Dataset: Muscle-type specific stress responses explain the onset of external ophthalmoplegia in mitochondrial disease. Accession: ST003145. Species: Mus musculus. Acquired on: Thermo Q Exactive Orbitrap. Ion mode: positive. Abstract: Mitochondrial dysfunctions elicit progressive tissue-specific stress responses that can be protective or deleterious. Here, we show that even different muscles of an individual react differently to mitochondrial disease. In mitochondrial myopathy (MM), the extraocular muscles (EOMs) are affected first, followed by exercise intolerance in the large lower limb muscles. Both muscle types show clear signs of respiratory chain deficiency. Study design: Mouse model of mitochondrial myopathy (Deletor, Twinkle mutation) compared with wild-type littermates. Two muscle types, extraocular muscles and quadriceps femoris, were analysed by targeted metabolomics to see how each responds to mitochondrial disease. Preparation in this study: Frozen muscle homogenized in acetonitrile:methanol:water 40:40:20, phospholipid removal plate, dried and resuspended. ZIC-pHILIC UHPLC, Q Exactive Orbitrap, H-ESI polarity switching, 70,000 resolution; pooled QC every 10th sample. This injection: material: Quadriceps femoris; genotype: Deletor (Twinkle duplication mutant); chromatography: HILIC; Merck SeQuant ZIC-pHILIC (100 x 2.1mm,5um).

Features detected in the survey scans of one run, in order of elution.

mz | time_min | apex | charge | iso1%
134.118 | 8.38 | 5.0e5 | - | -
293.064 | 8.38 | 4.0e5 | - | -
354.780 | 8.38 | 2.9e5 | - | -
246.005 | 8.38 | 2.3e5 | - | -
170.100 | 8.38 | 1.8e5 | - | -
176.888 | 8.38 | 1.7e5 | - | -
75.100 | 8.38 | 1.6e5 | - | -
126.103 | 8.38 | 1.5e5 | - | -
272.134 | 8.38 | 1.4e5 | - | -
622.727 | 8.38 | 1.1e5 | - | -
161.100 | 8.40 | 1.8e6 | 1 | 8
232.125 | 8.40 | 3.6e5 | - | -
171.090 | 8.40 | 2.6e5 | - | -
174.896 | 8.40 | 1.5e5 | - | -
106.086 | 8.40 | 1.1e5 | - | -
374.750 | 8.40 | 1.1e5 | - | -
156.102 | 8.42 | 1.8e5 | - | -
198.089 | 8.42 | 1.5e5 | - | -
116.066 | 8.44 | 1.8e6 | - | -
282.147 | 8.44 | 7.0e5 | - | -
131.082 | 8.44 | 7.0e5 | - | -
150.090 | 8.44 | 5.4e5 | - | -
300.812 | 8.44 | 3.2e5 | - | -
150.078 | 8.44 | 2.8e5 | - | -
115.050 | 8.44 | 2.7e5 | - | -
285.156 | 8.44 | 1.4e5 | - | -
133.061 | 8.46 | 6.0e5 | - | -
299.172 | 8.46 | 4.9e5 | - | -
241.130 | 8.46 | 3.0e5 | - | -
116.054 | 8.46 | 2.6e5 | - | -
203.184 | 8.46 | 2.0e5 | - | -
140.038 | 8.46 | 1.7e5 | - | -
70.063 | 8.48 | 1.9e5 | - | -
231.171 | 8.50 | 8.0e5 | - | -
238.876 | 8.50 | 6.5e5 | - | -
154.027 | 8.50 | 3.0e5 | - | -
123.041 | 8.50 | 2.8e5 | - | -
293.937 | 8.50 | 2.8e5 | - | -
231.975 | 8.50 | 2.4e5 | - | -
348.071 | 8.50 | 1.9e5 | - | -
529.807 | 8.50 | 1.7e5 | - | -
180.878 | 8.50 | 1.7e5 | - | -
171.017 | 8.50 | 1.6e5 | - | -
193.981 | 8.50 | 1.3e5 | - | -
393.893 | 8.50 | 1.1e5 | - | -
247.949 | 8.52 | 2.3e6 | - | -
231.134 | 8.52 | 1.5e6 | 1 | 10
291.939 | 8.52 | 1.1e6 | - | -
191.983 | 8.52 | 8.8e5 | - | -
329.895 | 8.52 | 7.2e5 | - | -
327.159 | 8.52 | 7.0e5 | - | -
249.947 | 8.52 | 4.9e5 | - | -
385.861 | 8.52 | 4.8e5 | - | -
345.002 | 8.52 | 2.3e5 | - | -
222.824 | 8.52 | 2.2e5 | - | -
71.062 | 8.52 | 2.0e5 | - | -
387.859 | 8.52 | 1.8e5 | - | -
457.112 | 8.52 | 1.6e5 | - | -
391.895 | 8.54 | 5.4e5 | - | -
116.080 | 8.54 | 4.8e5 | - | -
786.165 | 8.54 | 4.6e5 | 1 | 47
429.851 | 8.54 | 3.4e5 | - | -
591.807 | 8.54 | 3.2e5 | - | -
491.852 | 8.54 | 2.5e5 | - | -
467.807 | 8.54 | 2.3e5 | - | -
287.135 | 8.54 | 2.1e5 | - | -
189.124 | 8.56 | 2.1e6 | 1 | 12
116.038 | 8.56 | 8.3e5 | - | -
68.050 | 8.56 | 1.4e5 | - | -
116.064 | 8.57 | 9.1e5 | - | -
116.036 | 8.57 | 6.8e5 | - | -
157.097 | 8.57 | 6.7e5 | - | -
116.079 | 8.57 | 5.7e5 | - | -
150.113 | 8.57 | 3.1e5 | - | -
374.750 | 8.57 | 2.1e5 | - | -
328.162 | 8.57 | 1.6e5 | - | -
119.078 | 8.57 | 1.5e5 | - | -
116.063 | 8.59 | 6.1e5 | - | -
305.094 | 8.59 | 5.0e5 | - | -
72.081 | 8.59 | 4.1e5 | - | -
227.080 | 8.59 | 2.9e5 | - | -
176.938 | 8.59 | 1.8e5 | - | -
208.064 | 8.59 | 1.7e5 | - | -
156.042 | 8.59 | 1.5e5 | - | -
96.930 | 8.59 | 1.3e5 | - | -
71.073 | 8.59 | 1.2e5 | - | -
240.874 | 8.59 | 1.2e5 | - | -
387.963 | 8.59 | 1.1e5 | - | -
229.061 | 8.61 | 2.5e5 | - | -
209.154 | 8.61 | 1.5e5 | - | -
191.032 | 8.61 | 1.2e5 | - | -
260.161 | 8.63 | 2.2e5 | - | -
96.934 | 8.63 | 1.3e5 | - | -
232.162 | 8.63 | 1.1e5 | - | -
370.754 | 8.65 | 2.0e6 | - | -
306.264 | 8.65 | 1.3e5 | - | -
227.114 | 8.65 | 1.1e5 | - | -
190.144 | 8.67 | 1.7e6 | 1 | 11
230.152 | 8.67 | 1.2e6 | - | -
588.110 | 8.67 | 6.8e5 | - | -
626.066 | 8.67 | 2.8e5 | - | -
255.063 | 8.67 | 2.7e5 | - | -
146.081 | 8.69 | 2.1e6 | - | -
72.081 | 8.69 | 9.2e5 | - | -
171.149 | 8.69 | 7.3e5 | - | -
243.109 | 8.69 | 4.2e5 | - | -
252.049 | 8.69 | 3.9e5 | - | -
132.077 | 8.69 | 3.8e5 | - | -
232.041 | 8.69 | 3.7e5 | - | -
94.927 | 8.69 | 3.2e5 | - | -
98.926 | 8.69 | 3.0e5 | - | -
212.852 | 8.69 | 2.6e5 | - | -
642.698 | 8.69 | 2.5e5 | - | -
142.086 | 8.69 | 2.1e5 | - | -
210.170 | 8.69 | 1.1e5 | - | -
180.872 | 8.71 | 2.4e6 | - | -
61.040 | 8.71 | 1.8e6 | - | -
172.121 | 8.71 | 1.5e6 | - | -
59.061 | 8.71 | 1.4e6 | - | -
172.170 | 8.71 | 1.3e6 | 1 | 15
322.055 | 8.71 | 8.5e5 | - | -
220.191 | 8.71 | 7.3e5 | - | -
94.927 | 8.71 | 7.1e5 | - | -
284.099 | 8.71 | 5.4e5 | - | -
94.933 | 8.71 | 5.2e5 | - | -
166.058 | 8.71 | 3.5e5 | - | -
152.057 | 8.71 | 3.3e5 | - | -
255.134 | 8.71 | 2.6e5 | - | -
166.086 | 8.71 | 2.2e5 | - | -
243.981 | 8.71 | 2.2e5 | - | -
57.288 | 8.71 | 2.1e5 | - | -
219.134 | 8.71 | 2.0e5 | - | -
95.060 | 8.71 | 2.0e5 | - | -
158.843 | 8.71 | 1.8e5 | - | -
94.954 | 8.71 | 1.6e5 | - | -
208.134 | 8.71 | 1.4e5 | - | -
115.070 | 8.71 | 1.3e5 | - | -
156.846 | 8.71 | 1.3e5 | - | -
214.099 | 8.71 | 1.2e5 | - | -
542.741 | 8.71 | 1.2e5 | - | -
247.166 | 8.73 | 6.0e5 | - | -
251.055 | 8.73 | 4.1e5 | - | -
123.044 | 8.73 | 4.0e5 | - | -
158.092 | 8.73 | 1.8e5 | - | -
178.090 | 8.73 | 1.8e5 | - | -
124.059 | 8.73 | 1.6e5 | - | -
139.123 | 8.73 | 1.6e5 | - | -
114.091 | 8.73 | 1.1e5 | - | -
143.082 | 8.75 | 2.1e6 | - | -
144.066 | 8.75 | 7.7e5 | - | -
369.213 | 8.75 | 7.0e5 | - | -
147.044 | 8.75 | 4.9e5 | - | -
148.097 | 8.75 | 4.2e5 | - | -
255.145 | 8.75 | 3.1e5 | - | -
313.151 | 8.75 | 2.5e5 | - | -
288.007 | 8.75 | 2.4e5 | - | -
230.114 | 8.75 | 1.8e5 | - | -
257.993 | 8.77 | 2.4e6 | 1 | 12
372.752 | 8.77 | 8.6e5 | - | -
343.234 | 8.77 | 7.5e5 | - | -
119.049 | 8.77 | 3.1e5 | - | -
91.095 | 8.77 | 1.5e5 | - | -
457.906 | 8.79 | 1.1e6 | - | -
134.081 | 8.79 | 6.5e5 | - | -
72.081 | 8.79 | 6.3e5 | - | -
357.950 | 8.79 | 5.6e5 | - | -
236.838 | 8.79 | 4.0e5 | - | -
225.132 | 8.79 | 3.6e5 | - | -
397.903 | 8.79 | 2.3e5 | - | -
131.163 | 8.79 | 2.0e5 | - | -
440.786 | 8.81 | 1.0e6 | - | -
540.743 | 8.81 | 6.5e5 | - | -
676.657 | 8.81 | 6.0e5 | - | -
351.915 | 8.81 | 3.2e5 | - | -
538.745 | 8.83 | 1.4e6 | - | -
166.053 | 8.83 | 1.4e6 | - | -
416.742 | 8.83 | 1.1e6 | - | -
178.880 | 8.83 | 7.8e5 | - | -
58.064 | 8.83 | 7.7e5 | - | -
85.028 | 8.83 | 7.2e5 | - | -
140.918 | 8.83 | 6.9e5 | - | -
638.701 | 8.85 | 2.2e6 | - | -
478.743 | 8.85 | 1.9e6 | - | -
438.789 | 8.85 | 1.9e6 | - | -
103.039 | 8.85 | 1.1e6 | - | -
200.068 | 8.87 | 2.6e6 | - | -
177.879 | 8.87 | 2.0e6 | - | -
160.120 | 8.87 | 1.0e6 | - | -
514.701 | 8.87 | 6.0e5 | - | -
100.112 | 8.87 | 5.2e5 | - | -
91.687 | 8.87 | 4.3e5 | - | -
378.786 | 8.88 | 2.3e6 | - | -
576.701 | 8.90 | 1.3e6 | - | -
58.064 | 8.90 | 1.3e6 | - | -
178.951 | 8.90 | 1.2e6 | - | -
162.332 | 8.90 | 1.1e6 | - | -
161.893 | 8.90 | 1.0e6 | - | -
340.830 | 8.90 | 1.0e6 | - | -
640.699 | 8.90 | 9.2e5 | - | -
161.131 | 8.92 | 2.4e6 | - | -
